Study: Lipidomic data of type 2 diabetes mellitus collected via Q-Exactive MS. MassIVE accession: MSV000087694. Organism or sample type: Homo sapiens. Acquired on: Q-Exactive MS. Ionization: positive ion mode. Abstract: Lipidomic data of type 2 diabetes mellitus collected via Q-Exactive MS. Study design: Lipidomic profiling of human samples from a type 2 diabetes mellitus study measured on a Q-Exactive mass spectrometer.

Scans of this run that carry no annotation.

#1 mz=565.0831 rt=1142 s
```text
116.9681=55
118.9837=4
159.0146=3
195.0359=100
268.9496=7
310.9970=6
329.0068=8
353.0430=3
371.0539=63
372.0580=4
```

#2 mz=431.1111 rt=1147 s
```text
116.9682=90
134.9787=5
152.9892=3
195.0360=100
237.0827=78
```

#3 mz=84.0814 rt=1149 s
```text
53.0030=17
55.0551=100
80.0181=4
84.0813=19
```

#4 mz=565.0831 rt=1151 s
```text
116.9682=57
118.9837=4
159.0149=3
195.0361=100
196.0392=3
268.9495=6
310.9964=7
329.0071=11
371.0541=64
372.0580=3
```

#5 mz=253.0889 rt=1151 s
```text
59.0612=78
90.9166=3
108.9269=100
116.9682=42
126.9371=16
132.9630=22
150.9562=4
150.9734=4
168.9839=70
193.0028=4
195.0361=33
211.0306=9
```

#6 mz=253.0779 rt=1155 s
```text
59.0612=78
92.0214=4
108.9269=100
116.9682=45
126.9371=17
132.9630=25
150.9556=3
150.9734=5
168.9839=76
193.0027=4
195.0361=38
211.0307=9
```

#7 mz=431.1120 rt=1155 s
```text
116.9682=84
134.9784=5
152.9893=3
195.0361=100
237.0828=71
```

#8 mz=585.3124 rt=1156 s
```text
73.0290=4
116.9681=69
195.0360=100
```

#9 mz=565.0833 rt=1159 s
```text
116.9682=59
118.9838=4
159.0146=3
195.0360=100
268.9496=7
310.9966=5
329.0071=9
371.0540=66
372.0571=3
```

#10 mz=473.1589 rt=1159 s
```text
116.9682=87
134.9784=7
152.9893=3
195.0360=100
237.0827=75
238.0856=3
```

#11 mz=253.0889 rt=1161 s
```text
59.0612=84
90.9163=4
108.9268=100
116.9682=45
126.9371=17
132.9630=23
150.9734=6
168.9839=78
195.0360=35
211.0307=11
```

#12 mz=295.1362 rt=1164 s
```text
59.0611=9
81.0701=4
90.9772=10
92.0183=3
92.0236=8
105.0702=3
116.9681=71
134.9787=5
195.0361=100
237.0825=61
277.2152=4
```

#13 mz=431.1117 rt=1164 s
```text
116.9681=90
134.9785=5
195.0359=100
237.0826=68
```

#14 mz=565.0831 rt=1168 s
```text
116.9682=60
118.9838=4
195.0361=100
268.9494=8
310.9964=6
329.0066=9
353.0436=4
371.0541=73
372.0569=4
```

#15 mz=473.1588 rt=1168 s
```text
116.9682=94
134.9785=7
152.9891=4
195.0361=100
237.0828=69
```

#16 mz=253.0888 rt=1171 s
```text
59.0612=64
90.9164=3
108.9268=100
116.9682=37
126.9371=16
132.9629=20
150.9559=4
150.9731=4
168.9838=72
193.0025=3
195.0359=30
211.0307=9
```

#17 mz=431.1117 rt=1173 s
```text
116.9681=89
134.9784=5
152.9887=4
195.0359=100
237.0826=70
```

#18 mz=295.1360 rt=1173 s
```text
59.0611=7
90.9771=8
92.0216=4
116.9681=88
134.9784=4
195.0359=100
237.0826=77
277.2161=3
```

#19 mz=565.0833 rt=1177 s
```text
116.9681=62
118.9839=4
195.0358=100
268.9493=7
310.9955=5
329.0066=9
371.0537=65
372.0576=4
```

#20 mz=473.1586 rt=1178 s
```text
116.9681=73
134.9785=5
152.9889=3
195.0359=100
237.0827=81
238.0859=4
```

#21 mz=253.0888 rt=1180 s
```text
59.0612=61
90.9166=3
108.9268=100
116.9682=34
126.9371=17
132.9629=21
150.9553=4
150.9732=5
168.9838=70
195.0360=30
211.0309=8
```

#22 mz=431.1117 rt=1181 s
```text
116.9681=73
134.9785=5
195.0359=100
237.0826=71
```

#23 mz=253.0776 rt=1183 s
```text
59.0612=64
90.9164=3
108.9268=100
116.9682=33
126.9372=18
132.9630=22
150.9554=3
150.9731=4
168.9839=81
195.0362=28
211.0309=10
```

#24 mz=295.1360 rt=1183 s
```text
59.0611=8
90.9771=7
116.9682=79
195.0361=100
237.0825=53
277.2158=3
```

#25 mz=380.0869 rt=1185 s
```text
73.0290=4
90.9768=4
92.0182=7
92.0244=15
97.0417=3
106.0657=3
113.8658=3
116.9681=76
133.0866=5
186.0578=74
195.0360=100
238.9985=5
365.6825=4
```

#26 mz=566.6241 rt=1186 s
```text
57.0707=5
71.0862=6
85.1016=5
116.9681=43
117.9713=7
195.0360=56
196.0395=27
268.9493=4
310.3450=4
328.3569=100
329.0069=3
329.3609=8
330.0121=4
356.3882=6
371.0536=19
372.0575=35
373.0608=4
412.4503=3
```

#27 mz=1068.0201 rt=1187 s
```text
578.6562=4
830.9404=96
831.9434=100
832.9459=12
```

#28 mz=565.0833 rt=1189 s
```text
116.9681=58
118.9838=4
159.0150=3
184.8555=4
195.0360=100
268.9496=6
310.9964=6
329.0068=10
353.0435=4
371.0539=74
372.0574=3
```

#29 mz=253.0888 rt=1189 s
```text
59.0612=50
90.9162=4
108.9268=100
116.9682=32
126.9371=16
132.9629=24
150.9737=5
168.9838=77
193.0031=3
195.0360=22
211.0308=11
```

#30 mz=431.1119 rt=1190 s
```text
116.9681=85
134.9785=6
195.0360=100
237.0827=76
```

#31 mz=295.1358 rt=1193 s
```text
59.0611=6
90.9772=7
92.0215=6
116.9682=72
134.9782=3
195.0360=100
237.0828=70
277.2161=5
```

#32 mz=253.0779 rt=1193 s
```text
59.0612=53
108.9268=100
116.9682=30
126.9371=19
132.9629=22
150.9559=3
150.9736=5
168.9839=77
195.0360=24
211.0307=10
```

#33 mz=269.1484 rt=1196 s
```text
56.0503=42
59.0611=4
70.0659=4
71.0862=3
83.0496=3
92.0201=12
95.0857=3
97.0765=10
111.0923=4
116.9681=13
142.9315=5
149.0232=11
160.0846=18
184.8556=10
187.0961=4
188.1160=16
209.0201=21
215.1266=100
242.1369=80
243.1410=4
269.1483=41
```

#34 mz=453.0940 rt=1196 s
```text
57.0706=4
60.0817=10
89.0602=18
133.0858=4
145.1221=4
155.0703=4
195.0361=4
217.0174=35
259.0647=100
```

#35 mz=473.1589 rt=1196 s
```text
116.9682=98
134.9786=7
152.9892=4
195.0361=100
237.0828=83
238.0863=3
```

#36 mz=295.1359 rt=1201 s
```text
59.0611=6
90.9768=3
116.9681=76
195.0360=100
196.0396=5
237.0827=76
277.2163=7
```

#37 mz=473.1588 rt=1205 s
```text
116.9681=100
134.9785=8
195.0359=97
196.0392=3
237.0826=72
238.0859=3
```

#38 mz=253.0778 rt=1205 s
```text
59.0612=43
90.9166=4
108.9268=100
116.9681=27
126.9371=17
132.9629=22
150.9558=4
150.9732=4
168.9839=80
193.0030=3
195.0360=22
211.0308=11
```

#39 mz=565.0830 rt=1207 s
```text
116.9681=65
118.9837=4
134.9784=3
184.8557=4
195.0359=100
268.9492=6
310.9964=6
329.0068=10
371.0539=78
372.0576=4
```

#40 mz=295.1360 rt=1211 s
```text
59.0611=9
116.9682=88
134.9786=7
195.0361=100
237.0827=57
277.2166=4
```
